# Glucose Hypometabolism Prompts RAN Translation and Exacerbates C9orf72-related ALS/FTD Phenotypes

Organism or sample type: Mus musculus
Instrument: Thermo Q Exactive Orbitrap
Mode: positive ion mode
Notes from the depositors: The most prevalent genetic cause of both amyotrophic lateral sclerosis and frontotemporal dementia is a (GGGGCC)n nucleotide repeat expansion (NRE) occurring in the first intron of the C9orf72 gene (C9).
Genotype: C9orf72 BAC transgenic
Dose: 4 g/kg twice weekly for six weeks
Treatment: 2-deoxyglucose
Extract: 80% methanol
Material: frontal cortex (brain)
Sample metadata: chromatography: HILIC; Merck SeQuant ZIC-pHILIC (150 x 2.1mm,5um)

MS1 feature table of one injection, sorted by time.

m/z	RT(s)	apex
233.112	667	3.5e5
290.079	667	3.4e5
219.097	667	3.3e5
180.086	667	2.3e5
164.143	667	7.0e4
314.950	667	7.0e4
173.128	667	5.9e4
204.122	667	5.7e4
245.058	668	1.3e5
308.056	668	1.2e5
536.163	668	6.3e4
120.080	668	6.1e4
150.055	668	4.4e4
76.021	670	1.6e5
366.143	670	1.1e5
186.123	670	6.6e4
76.020	670	5.9e4
127.050	670	5.8e4
138.091	670	5.6e4
158.165	670	5.1e4
233.058	671	5.5e5
77.021	671	2.5e5
162.021	671	2.2e5
172.119	671	1.4e5
270.099	671	9.3e4
167.081	671	7.9e4
185.115	671	7.3e4
199.038	671	6.9e4
490.224	671	6.7e4
291.064	672	1.7e5
163.053	672	1.0e5
142.032	672	7.8e4
386.067	672	7.1e4
922.254	672	6.8e4
253.179	672	5.0e4
322.105	672	5.0e4
104.074	672	4.3e4
513.137	673	1.8e5
190.107	673	1.2e5
152.070	673	9.6e4
313.113	673	8.9e4
315.158	673	6.1e4
387.064	673	5.7e4
238.091	673	5.5e4
151.086	673	5.1e4
610.182	673	4.8e4
157.133	673	4.6e4
335.062	673	4.2e4
160.096	673	3.8e4
637.155	674	4.3e5
234.144	674	1.8e5
301.051	674	1.1e5
405.197	674	1.0e5
261.155	674	7.6e4
172.115	674	7.3e4
521.173	674	7.3e4
143.081	674	6.4e4
275.170	674	6.2e4
72.081	674	5.6e4
175.071	676	3.9e5
206.653	676	1.0e5
117.102	676	9.7e4
493.089	676	8.7e4
193.143	676	8.2e4
320.090	676	7.1e4
659.136	676	5.7e4
126.066	676	5.5e4
247.093	677	2.6e5
100.075	677	1.8e5
194.084	678	2.8e5
116.070	678	2.3e5
148.075	678	2.1e5
282.117	678	2.0e5
249.107	678	1.5e5
345.104	678	1.5e5
384.149	678	1.3e5
191.102	678	1.1e5
133.105	678	8.9e4
206.151	679	3.9e5
359.147	679	3.6e5
138.074	679	3.0e5
227.033	679	9.9e4
172.152	680	1.6e5
298.955	680	1.4e5
110.060	680	1.2e5
124.112	680	4.4e4
85.048	681	2.9e5
333.059	681	2.5e5
85.028	681	1.6e5
232.081	681	1.5e5
352.053	681	1.2e5
479.130	681	1.2e5
347.049	681	1.1e5
213.094	681	8.1e4
84.042	681	5.4e4
103.052	681	4.4e4
172.060	683	5.5e5
90.055	683	3.4e5
170.042	683	2.4e5
131.047	683	2.2e5
